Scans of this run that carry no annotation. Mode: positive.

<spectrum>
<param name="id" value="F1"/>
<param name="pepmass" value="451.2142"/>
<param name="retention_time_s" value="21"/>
<moz>451.2080 286.9713 294.8741 114.8931 112.8967 292.8763 270.8304 393.2119 204.9675 136.9391 122.9648 368.9733 284.9680 286.9318 218.9417 393.0843 300.9497 286.8026 276.9016 391.1697 434.2197 186.9975 353.1389 202.9675 268.9931 278.8992 285.9787 217.1027 318.7275 353.0846 433.2014 268.8345 398.6570 391.0421 377.1164 368.8639</moz>
<h>100 18 10 8 8 7 6 5 5 3 3 3 2 2 2 2 2 1 1 1 1 1 1 1 1 1 1 1 1 1 1 1 1 1 1 1</h>
</spectrum>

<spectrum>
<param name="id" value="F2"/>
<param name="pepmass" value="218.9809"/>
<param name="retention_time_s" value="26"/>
<moz>136.9395 203.1427 218.9837 98.9753 133.1002 119.0859</moz>
<h>100 22 12 5 5 4</h>
</spectrum>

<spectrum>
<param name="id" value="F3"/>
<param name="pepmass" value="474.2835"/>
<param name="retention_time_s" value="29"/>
<moz>474.2841 88.1137 415.2115 219.1738 59.0635</moz>
<h>100 77 3 2 2</h>
</spectrum>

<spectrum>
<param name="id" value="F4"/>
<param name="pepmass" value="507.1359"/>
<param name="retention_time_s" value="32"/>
<moz>425.1370 507.1408 409.1605</moz>
<h>100 14 4</h>
</spectrum>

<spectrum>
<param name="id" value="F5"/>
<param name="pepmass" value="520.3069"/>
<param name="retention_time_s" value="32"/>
<moz>438.1971 503.3087 479.1274 437.1933 415.2064 88.1131 503.1186 503.2163 133.0857 478.1990 460.1810 106.0876</moz>
<h>100 14 9 8 4 4 4 4 4 3 3 3</h>
</spectrum>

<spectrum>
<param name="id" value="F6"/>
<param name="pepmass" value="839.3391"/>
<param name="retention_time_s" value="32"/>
<moz>453.1668 425.1364 839.3411</moz>
<h>100 39 12</h>
</spectrum>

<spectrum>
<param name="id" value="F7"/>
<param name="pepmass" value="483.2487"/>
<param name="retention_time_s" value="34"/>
<moz>483.2489 415.2127 69.0464 119.0863 465.3624 135.0776 430.3012 281.1441 423.2265 295.1213 425.1313 425.1623 412.3254 292.2164 97.0723</moz>
<h>100 25 25 12 3 3 3 2 2 2 2 1 1 1 1</h>
</spectrum>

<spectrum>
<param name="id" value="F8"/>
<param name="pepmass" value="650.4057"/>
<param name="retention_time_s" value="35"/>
<moz>650.4043 219.1738 415.2102 432.2362 119.0854 281.1376 437.1915</moz>
<h>100 58 20 7 5 2 2</h>
</spectrum>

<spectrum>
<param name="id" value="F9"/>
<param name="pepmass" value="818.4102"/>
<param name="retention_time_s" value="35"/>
<moz>415.2112 432.2382 387.1799 818.4117 404.2069 119.0854 281.1378</moz>
<h>100 52 29 27 18 11 6</h>
</spectrum>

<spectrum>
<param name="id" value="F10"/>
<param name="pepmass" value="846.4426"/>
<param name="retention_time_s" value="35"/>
<moz>415.2097 432.2364 846.4395 281.1379 119.0850 135.0800 397.2010 295.1174</moz>
<h>100 54 17 16 14 7 6 6</h>
</spectrum>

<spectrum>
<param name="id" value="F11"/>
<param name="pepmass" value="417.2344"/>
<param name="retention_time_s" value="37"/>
<moz>119.0859 120.0894 121.0920 135.0801 136.0844</moz>
<h>100 70 21 9 6</h>
</spectrum>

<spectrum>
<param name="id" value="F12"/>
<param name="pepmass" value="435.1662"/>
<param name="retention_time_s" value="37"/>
<moz>418.2218 119.0857 120.0889 435.1705 136.0843 135.0813 121.0922 229.0044 417.2173 284.1492 137.0860 283.1460</moz>
<h>100 26 24 11 9 9 7 5 4 4 4 4</h>
</spectrum>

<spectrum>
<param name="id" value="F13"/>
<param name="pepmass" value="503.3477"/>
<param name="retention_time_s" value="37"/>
<moz>88.1133 89.1160</moz>
<h>100 24</h>
</spectrum>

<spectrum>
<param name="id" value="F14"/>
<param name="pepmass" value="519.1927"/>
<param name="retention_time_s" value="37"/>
<moz>437.1932 519.1954 459.1733 478.1345 102.1283</moz>
<h>100 24 8 4 3</h>
</spectrum>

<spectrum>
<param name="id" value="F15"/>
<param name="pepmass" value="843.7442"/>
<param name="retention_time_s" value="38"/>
<moz>453.1670 457.1674 415.2009 432.2429 429.2944 437.1879 415.2213 456.1632 429.2675 428.2701</moz>
<h>100 20 15 14 12 11 10 8 7 7</h>
</spectrum>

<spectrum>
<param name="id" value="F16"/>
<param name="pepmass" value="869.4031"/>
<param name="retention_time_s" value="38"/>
<moz>455.1682 454.1714 453.1674</moz>
<h>100 73 51</h>
</spectrum>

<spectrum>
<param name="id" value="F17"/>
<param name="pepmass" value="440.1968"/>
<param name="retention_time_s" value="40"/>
<moz>440.2032 239.1479 423.3347 405.3214 133.0852 195.1221 89.0614 425.2945 151.0964 405.2059 221.1437 88.1129 177.1124 405.2987 387.2803 133.0668 102.1313 69.0743 380.1445 97.1017 184.0719 305.1266 422.3376 361.2979 198.9902 111.1188 119.0870</moz>
<h>100 15 13 7 3 2 2 1 1 1 1 1 1 1 1 1 1 1 1 1 1 1 1 1 1 1 1</h>
</spectrum>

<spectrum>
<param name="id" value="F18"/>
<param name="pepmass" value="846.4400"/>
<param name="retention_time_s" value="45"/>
<moz>415.2108 432.2379 846.4420 281.1389 119.0856 135.0805 397.2017 295.1181</moz>
<h>100 28 12 11 11 4 3 3</h>
</spectrum>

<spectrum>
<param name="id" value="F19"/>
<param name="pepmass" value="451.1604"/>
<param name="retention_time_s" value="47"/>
<moz>433.8906 451.1617 98.9843 395.1006 331.1317 210.9490 433.1537 321.9250 387.1898 323.9221 320.9143 377.0918 208.9530 175.0136 211.9545 209.9601</moz>
<h>100 94 15 14 13 10 10 9 7 7 6 6 5 5 5 3</h>
</spectrum>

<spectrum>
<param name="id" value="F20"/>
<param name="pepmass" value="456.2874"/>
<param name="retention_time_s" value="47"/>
<moz>456.2850 88.1131 439.3340 421.3315 403.3192 327.2062 59.0639 438.8687 133.0858 385.3082 438.8916 177.1135</moz>
<h>100 58 13 8 4 3 3 3 3 3 2 2</h>
</spectrum>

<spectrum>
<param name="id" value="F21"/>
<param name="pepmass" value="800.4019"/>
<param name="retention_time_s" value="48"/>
<moz>415.2123 369.1827 800.4127 386.2093 432.2392 313.1220 119.0861 281.1373</moz>
<h>100 62 34 34 28 14 10 6</h>
</spectrum>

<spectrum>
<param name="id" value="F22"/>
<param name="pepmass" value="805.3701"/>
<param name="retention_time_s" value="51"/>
<moz>437.1933 805.3693 391.1774</moz>
<h>100 39 14</h>
</spectrum>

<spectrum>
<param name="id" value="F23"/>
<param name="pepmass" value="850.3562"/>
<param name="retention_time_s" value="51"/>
<moz>435.1587 436.1631 437.1915 438.1983 418.2242 453.1687 454.1739 417.2248 416.2176 415.2091 422.2173 433.2399 419.2265</moz>
<h>100 96 37 33 10 9 9 9 7 5 4 4 4</h>
</spectrum>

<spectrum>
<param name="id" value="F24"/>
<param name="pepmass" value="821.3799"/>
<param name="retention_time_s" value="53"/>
<moz>437.1950 407.1841 821.3879 453.1679</moz>
<h>100 80 46 16</h>
</spectrum>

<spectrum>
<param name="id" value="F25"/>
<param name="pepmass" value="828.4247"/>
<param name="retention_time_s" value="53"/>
<moz>414.2271 397.2007 828.4341 415.2116 432.2385 263.1284 119.0845 437.1961 438.2022 460.2699 372.3086</moz>
<h>100 81 38 35 19 16 13 7 7 3 3</h>
</spectrum>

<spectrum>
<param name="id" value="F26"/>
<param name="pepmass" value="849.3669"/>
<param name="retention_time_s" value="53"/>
<moz>435.1614 437.1938 849.3768 453.1685 417.2198 416.2168 415.2139 418.2187</moz>
<h>100 41 36 18 6 6 4 3</h>
</spectrum>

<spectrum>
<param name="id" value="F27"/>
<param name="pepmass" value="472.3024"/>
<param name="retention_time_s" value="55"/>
<moz>472.3001 88.1130 455.3417 303.1569 437.3227 153.0928 427.2156 133.0643 74.0984 102.1258 119.0868 251.1242 391.3477</moz>
<h>100 60 5 3 3 3 3 2 2 2 2 2 2</h>
</spectrum>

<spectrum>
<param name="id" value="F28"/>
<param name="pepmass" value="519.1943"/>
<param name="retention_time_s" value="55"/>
<moz>437.1903 519.1981 184.0728 416.2200 501.3022 123.0915 459.1730 502.2832 119.0874 502.2249 185.0746 502.3040 120.0877 437.1420 451.1707 459.1069 104.1076 303.1283 187.1498 136.0847 421.2301</moz>
<h>100 34 33 33 20 20 20 15 12 12 9 9 7 6 5 5 4 4 4 3 3</h>
</spectrum>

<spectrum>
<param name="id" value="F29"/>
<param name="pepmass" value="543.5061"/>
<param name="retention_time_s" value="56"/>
<moz>272.2570 184.0726 543.5107 526.8849 525.3143 456.2875 185.0752 437.1936 104.1069 322.9169 470.1198 526.1842 320.9150 156.1380 487.1100 124.9997</moz>
<h>100 54 42 39 23 21 12 9 8 7 6 6 4 4 3 3</h>
</spectrum>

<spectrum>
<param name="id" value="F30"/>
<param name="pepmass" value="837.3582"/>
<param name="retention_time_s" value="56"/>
<moz>453.1653 423.1563 837.3594 495.2169 438.1974 437.1916 422.2071</moz>
<h>100 86 34 9 5 5 4</h>
</spectrum>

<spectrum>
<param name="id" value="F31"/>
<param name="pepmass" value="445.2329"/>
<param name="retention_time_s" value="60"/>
<moz>428.2219 59.0629 120.0879 119.0871 102.1264 396.1937 428.2017 220.9757 333.1060 428.2962 316.1817 428.3181 427.3197 410.2963 392.3291 364.3185 103.1332 308.2641 202.9596 387.1284 88.1134 133.0658 271.1935 62.9838 135.0784 362.9298</moz>
<h>100 90 50 49 45 39 26 26 20 18 17 13 13 13 13 12 12 11 9 9 8 7 7 7 5 4</h>
</spectrum>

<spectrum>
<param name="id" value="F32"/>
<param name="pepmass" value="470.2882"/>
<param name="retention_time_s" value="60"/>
<moz>453.3515 88.1152 389.3420 435.3470 102.1288 417.3377 184.0726 74.0993 104.1099 397.2163 291.2713 411.1148 186.0788 327.2076 133.0924 417.3529 399.3323 452.3846 435.2762 407.3347 100.1162 391.3722 171.1748 304.2172 274.2726 119.0887 452.3291 319.1455 151.0750 133.0720 125.0032 452.3066 185.0762 393.3376 83.0877 279.2315</moz>
<h>100 95 82 63 59 41 30 25 23 22 21 20 18 17 15 15 14 11 10 10 10 10 10 9 8 8 8 7 6 6 6 5 5 5 5 4</h>
</spectrum>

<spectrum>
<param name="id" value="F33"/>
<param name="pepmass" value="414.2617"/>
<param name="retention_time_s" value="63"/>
<moz>397.2018 263.1275 119.0850 102.1284 133.0648 95.0490 135.0804 414.2649 207.1017 247.1328 88.1132</moz>
<h>100 83 18 15 8 8 8 6 5 5 3</h>
</spectrum>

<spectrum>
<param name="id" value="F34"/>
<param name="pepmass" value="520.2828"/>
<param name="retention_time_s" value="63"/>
<moz>184.0731 503.2333 502.3300 447.1694</moz>
<h>100 31 6 4</h>
</spectrum>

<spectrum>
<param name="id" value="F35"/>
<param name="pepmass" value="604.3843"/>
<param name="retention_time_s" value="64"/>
<moz>604.3788 263.1637 207.1011 475.2320 177.1293 100.1144 441.3216 88.1132 587.3715 531.3079 336.1317 586.3850 505.2265 87.0467 602.3905 545.2795 219.1357 190.1423 306.2043 119.0828 258.2767</moz>
<h>100 27 15 8 7 6 5 4 3 3 2 2 2 2 2 2 1 1 1 1 1</h>
</spectrum>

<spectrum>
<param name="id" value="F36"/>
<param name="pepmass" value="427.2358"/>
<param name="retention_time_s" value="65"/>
<moz>427.2340 59.0632 88.1141 119.0860 89.1152 385.1727 395.1805 371.1687 133.0614 409.3059 329.1146 286.2452 410.2173 392.2854 340.1752 235.1193</moz>
<h>100 30 14 9 6 5 5 4 4 3 3 2 2 2 1 1</h>
</spectrum>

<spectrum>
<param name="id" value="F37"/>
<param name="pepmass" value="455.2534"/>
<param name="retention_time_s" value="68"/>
<moz>455.2533 59.0630 119.0865 437.3614 438.3567 419.3551 412.3797 58.8888 401.3425</moz>
<h>100 46 5 3 2 2 2 2 1</h>
</spectrum>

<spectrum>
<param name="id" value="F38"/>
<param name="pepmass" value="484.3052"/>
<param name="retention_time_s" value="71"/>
<moz>467.3681 88.1132 449.3654 431.3570 403.3571 421.3708 413.3408 184.0725 389.3402 133.0905 319.2611 263.2299 327.1998 319.2227 385.3535 291.2650 88.0759 331.2652 405.3678 397.1983 291.2234 186.0747 301.2466 100.1120 185.0724 395.3328 89.0595 467.2378</moz>
<h>100 77 40 38 17 15 13 12 12 8 7 5 5 5 5 5 5 5 4 4 4 4 4 4 4 4 3 3</h>
</spectrum>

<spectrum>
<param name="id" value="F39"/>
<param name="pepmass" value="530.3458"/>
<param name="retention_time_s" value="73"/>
<moz>530.3444 88.1130 281.2487 389.2678 317.2679 513.4008 88.0809 495.3968 59.0645 415.2090 309.1645 100.1125 291.1530 249.1171 235.2318 197.1518 495.3716 245.2243 119.0878 479.1816 477.3970 263.2424</moz>
<h>100 40 12 10 7 3 3 3 2 2 2 2 1 1 1 1 1 1 1 1 1 1</h>
</spectrum>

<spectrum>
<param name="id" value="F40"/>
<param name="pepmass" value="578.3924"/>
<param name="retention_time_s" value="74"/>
<moz>520.3393 578.3887 184.0732 502.3285 451.1663 561.2713</moz>
<h>100 21 12 5 4 4</h>
</spectrum>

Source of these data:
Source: Homo sapiens
Treatment: rest
Clinical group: scleroderma with PAH
Method: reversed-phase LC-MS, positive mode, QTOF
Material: plasma
Study: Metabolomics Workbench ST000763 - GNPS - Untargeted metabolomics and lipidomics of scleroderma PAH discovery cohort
